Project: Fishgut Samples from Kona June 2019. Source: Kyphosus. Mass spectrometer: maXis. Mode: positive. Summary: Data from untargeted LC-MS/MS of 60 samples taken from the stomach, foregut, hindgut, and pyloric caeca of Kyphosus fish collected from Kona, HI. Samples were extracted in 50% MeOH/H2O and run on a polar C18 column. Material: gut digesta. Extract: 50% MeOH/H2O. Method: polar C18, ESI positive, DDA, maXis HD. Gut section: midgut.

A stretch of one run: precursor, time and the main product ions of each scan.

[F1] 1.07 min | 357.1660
major [> 20 %]: [254.1629	357.1657]
moderate [5–20 %]: [156.1019	211.1098	223.1445	225.1361	239.1376	255.1658]
minor [≤ 5 %]: [198.1120	253.1550]

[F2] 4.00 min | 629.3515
major [> 20 %]: [215.1393	302.1346]
moderate [5–20 %]: [86.0973	129.1021	136.0761	203.0663	216.1417	274.1415	303.1410	415.2174]

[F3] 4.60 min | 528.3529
major [> 20 %]: [510.3438	511.3455]
moderate [5–20 %]: [275.1999	488.1844	528.3525]
minor [≤ 5 %]: [120.0815	140.0393	219.0924	236.1481	512.3494]

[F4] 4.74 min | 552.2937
major [> 20 %]: [104.1066	184.0735	552.2962]
moderate [5–20 %]: [124.9995	185.0744	534.2836]
minor [≤ 5 %]: [137.0597	277.1805	533.2941	535.2932]

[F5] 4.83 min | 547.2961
major [> 20 %]: [156.0327	227.1443	251.1781	319.2420	337.2537	338.2579	492.2792	493.2818]
moderate [5–20 %]: [178.0140	413.3078]

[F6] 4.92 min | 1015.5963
major [> 20 %]: [462.2674	463.2709	464.2798	480.2779	498.2885]
moderate [5–20 %]: [337.2533	465.2844	481.2815	499.2911	516.2988]

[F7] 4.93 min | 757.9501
major [> 20 %]: [337.2535	462.2677	463.2711	464.2831	465.2860]
moderate [5–20 %]: [126.0219	339.2677	466.2835	480.2782	486.2634]

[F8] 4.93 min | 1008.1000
major [> 20 %]: [462.2679	464.2832	465.2862	522.2856]
moderate [5–20 %]: [337.2538	463.2717	466.2849	480.2774	482.2920	498.2898]

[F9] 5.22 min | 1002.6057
major [> 20 %]: [464.2836	465.2869]
moderate [5–20 %]: [466.2850	482.2937	483.2968]
minor [≤ 5 %]: [339.2689	500.3042]

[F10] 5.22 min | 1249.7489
major [> 20 %]: [464.2833	465.2867	482.2934]
moderate [5–20 %]: [466.2846	483.2967	500.3042	999.5998	1000.6035]
minor [≤ 5 %]: [501.3073	1001.6017]

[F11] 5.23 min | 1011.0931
major [> 20 %]: [464.2831	465.2865	522.2855]
moderate [5–20 %]: [466.2847	482.2935	486.2645	504.2754	505.2783	523.2897	524.2883]

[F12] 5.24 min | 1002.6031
major [> 20 %]: [464.2834	465.2867]
moderate [5–20 %]: [466.2847	482.2932]
minor [≤ 5 %]: [339.2688	483.2962	500.3036]

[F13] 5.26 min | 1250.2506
major [> 20 %]: [464.2834	465.2866	482.2935]
moderate [5–20 %]: [466.2848	483.2965	500.3039	999.6005	1000.6025]
minor [≤ 5 %]: [501.3070	1001.6032]

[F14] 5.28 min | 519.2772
major [> 20 %]: [148.0038	464.2835	486.2644	502.2300]
moderate [5–20 %]: [201.1637	339.2692	465.2859	487.2683	503.2319	504.2733]

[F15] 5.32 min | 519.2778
major [> 20 %]: [148.0039	464.2823	486.2643]
moderate [5–20 %]: [126.0218	201.1643	385.3110	465.2835	487.2676	502.2294	504.2768]

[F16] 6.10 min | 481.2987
major [> 20 %]: [104.1069	184.0735]
moderate [5–20 %]: [125.0000	185.0760	365.3191	383.3301	464.3106]
minor [≤ 5 %]: [147.1179	159.1171	299.2593]

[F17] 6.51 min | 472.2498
major [> 20 %]: [100.1126	104.1081	132.1015	184.0714	236.1503	313.2737	385.1625	408.2530	472.2499]

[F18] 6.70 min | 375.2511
major [> 20 %]: [375.2509]
moderate [5–20 %]: [373.2334]
minor [≤ 5 %]: [277.4415]

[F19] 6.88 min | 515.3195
major [> 20 %]: [327.2898	515.3196]
moderate [5–20 %]: [155.0101	173.0210	328.2936	340.2838]
minor [≤ 5 %]: [88.0401	98.9840	253.2506	459.2485]

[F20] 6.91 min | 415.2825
major [> 20 %]: [415.2811]
moderate [5–20 %]: [140.0227	227.1781]

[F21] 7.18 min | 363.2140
major [> 20 %]: [104.9677	361.2454	363.2138]
moderate [5–20 %]: [117.0696	122.9784	149.0222]
minor [≤ 5 %]: [93.0696	102.9509	171.1167	346.2728]

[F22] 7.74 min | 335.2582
major [> 20 %]: [151.1119]
moderate [5–20 %]: [109.1025	123.0793	152.1151	170.9952	174.9901	181.0176	189.0069	190.9973	335.2610]

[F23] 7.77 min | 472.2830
major [> 20 %]: [472.2827]
moderate [5–20 %]: [188.0682	470.2630]
minor [≤ 5 %]: [86.0975	142.0633	189.0724	306.2167	325.2127	326.2209	341.1764]

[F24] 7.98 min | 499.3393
major [> 20 %]: [499.3396]
moderate [5–20 %]: [184.0736]
minor [≤ 5 %]: [104.1058	302.2079	373.2103	416.2785	496.2805	496.3466	497.2864	497.3459]

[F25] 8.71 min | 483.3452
major [> 20 %]: [319.2594	341.3042	483.3462]
moderate [5–20 %]: [120.0804	140.9947	197.0189	223.0949	342.3099	465.2393	481.3627]

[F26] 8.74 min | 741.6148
major [> 20 %]: [184.0735	380.3163	741.6135]
moderate [5–20 %]: [116.0705	381.3190	439.3891]
minor [≤ 5 %]: [265.2534	334.3088	398.3314	440.3887]

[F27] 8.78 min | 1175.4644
major [> 20 %]: [587.2289	588.2321	589.2441	590.2477]
moderate [5–20 %]: [591.2507]

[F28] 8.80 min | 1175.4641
major [> 20 %]: [587.2282	588.2314	589.2432	590.2466]
minor [≤ 5 %]: [591.2493]

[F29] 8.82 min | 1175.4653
major [> 20 %]: [587.2290	588.2318	589.2441	590.2471]
moderate [5–20 %]: [591.2513]

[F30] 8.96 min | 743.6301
major [> 20 %]: [380.3160	743.6292]
moderate [5–20 %]: [116.0706	381.3201	439.3884	681.4098	682.4152	741.6181]
minor [≤ 5 %]: [184.0742	440.3948]

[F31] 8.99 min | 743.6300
major [> 20 %]: [380.3161	743.6292]
moderate [5–20 %]: [184.0727	381.3193	439.3883	741.6128]
minor [≤ 5 %]: [116.0707	440.3920	681.4053	682.4156]

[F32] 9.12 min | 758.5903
major [> 20 %]: [184.0733	758.5927]
moderate [5–20 %]: [185.0749]

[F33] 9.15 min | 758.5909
major [> 20 %]: [184.0735	758.5904]
moderate [5–20 %]: [185.0780]

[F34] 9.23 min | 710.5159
major [> 20 %]: [365.3021	367.3191	710.5182]
moderate [5–20 %]: [184.0740	366.3034	368.3217]
minor [≤ 5 %]: [186.0770	196.0697	465.2356	707.6375]

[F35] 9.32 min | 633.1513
major [> 20 %]: [633.1500]
moderate [5–20 %]: [321.2417	357.0659]
minor [≤ 5 %]: [285.0106	301.0623	349.2797	355.0732	356.0708	373.1004	631.4368]

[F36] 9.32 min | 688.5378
major [> 20 %]: [184.0736	264.2686]
moderate [5–20 %]: [252.2680	265.2720	282.2791	490.4641	491.4654	508.4716	686.4424	686.6022]

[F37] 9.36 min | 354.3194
major [> 20 %]: [125.0007	184.0728	264.2682]
moderate [5–20 %]: [75.0258	86.0965	98.9846	99.0625	185.0739	265.2720	352.3564]

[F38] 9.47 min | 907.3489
major [> 20 %]: [907.3506]
minor [≤ 5 %]: [515.1959]

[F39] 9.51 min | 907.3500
major [> 20 %]: [907.3503]
minor [≤ 5 %]: [515.1945	836.6837]

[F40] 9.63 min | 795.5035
major [> 20 %]: [184.0727	517.2787	519.2982	542.4949	666.4861	725.5587	795.5037]
moderate [5–20 %]: [543.4990	667.4890	726.5522]

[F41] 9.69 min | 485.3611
major [> 20 %]: [485.3618]
moderate [5–20 %]: [184.8898	326.2899]
minor [≤ 5 %]: [90.9787	104.1064]

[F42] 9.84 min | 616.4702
major [> 20 %]: [616.4700]
moderate [5–20 %]: [264.2688	540.0008]
minor [≤ 5 %]: [86.0964	176.0664	477.9890	558.0178]

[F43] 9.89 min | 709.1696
major [> 20 %]: [184.0740	707.1716	709.1693]
moderate [5–20 %]: [185.0777]
minor [≤ 5 %]: [124.9995	186.0786	707.6287]

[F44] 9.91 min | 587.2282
major [> 20 %]: [587.2291]
moderate [5–20 %]: [483.2143	484.2269	511.2085	512.2170	513.2345	514.2363	527.2117	543.2445	544.2492]

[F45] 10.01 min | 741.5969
major [> 20 %]: [184.0738	738.6268	739.6306]
moderate [5–20 %]: [185.0765	738.5500]

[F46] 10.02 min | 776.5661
major [> 20 %]: [776.5662]
minor [≤ 5 %]: [176.0647	184.0722	216.9228	348.2910	773.5168	774.5218]

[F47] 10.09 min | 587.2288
major [> 20 %]: [587.2281]
moderate [5–20 %]: [483.2191	484.2229	485.2355	511.2175	513.2289	527.2172	543.2361	544.2418	545.2538]

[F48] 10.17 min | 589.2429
major [> 20 %]: [587.2282	589.2448]
moderate [5–20 %]: [313.2751	484.2265	511.2106	513.2303	527.2119	543.2391	545.2498	557.2163]

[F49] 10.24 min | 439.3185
major [> 20 %]: [173.0209]
moderate [5–20 %]: [162.0506	174.0241	176.0697	179.0658	184.8890	315.1215	437.2361	439.3163]

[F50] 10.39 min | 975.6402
major [> 20 %]: [975.6396]
minor [≤ 5 %]: [226.9530]

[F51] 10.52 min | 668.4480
major [> 20 %]: [532.4703	533.4740]
moderate [5–20 %]: [158.9638	200.9543	216.9212	226.9518]

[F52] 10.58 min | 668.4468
major [> 20 %]: [532.4725	533.4709]
moderate [5–20 %]: [123.0426	158.9641	195.0979	226.9512	534.4702	608.4957]
minor [≤ 5 %]: [311.1493	665.4392]

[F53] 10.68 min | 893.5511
major [> 20 %]: [539.2402	540.2443	615.2560	893.5533]
moderate [5–20 %]: [541.2468	616.2568]
minor [≤ 5 %]: [542.2469	570.2559	583.2321	614.2505]

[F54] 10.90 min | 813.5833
major [> 20 %]: [813.5856]
minor [≤ 5 %]: [132.9855	216.9244	218.9193	226.9520	237.1106	533.2733]

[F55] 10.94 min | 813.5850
major [> 20 %]: [813.5840]
minor [≤ 5 %]: [226.9525	680.5890	811.7216]

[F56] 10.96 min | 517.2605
major [> 20 %]: [517.2597]
moderate [5–20 %]: [488.2225]
minor [≤ 5 %]: [461.2720	489.2193	489.2662	490.2551	502.2282	503.2495	515.3569	515.4227]

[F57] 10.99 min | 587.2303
major [> 20 %]: [584.4987	585.5059	587.2305]
moderate [5–20 %]: [123.0412	483.2058	513.2337	543.2368	585.4296]
minor [≤ 5 %]: [529.2224	544.2433]

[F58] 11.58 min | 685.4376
major [> 20 %]: [685.4371]

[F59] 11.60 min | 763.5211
major [> 20 %]: [101.0710	226.9512]
moderate [5–20 %]: [102.0734	102.1266	158.9646	216.9238	218.9211	302.0113	420.8852	761.5631]

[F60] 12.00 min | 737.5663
major [> 20 %]: [737.5692]
moderate [5–20 %]: [158.9643	226.9510]
minor [≤ 5 %]: [479.3475	667.5274	668.5295	673.4972	691.5037	735.5951]
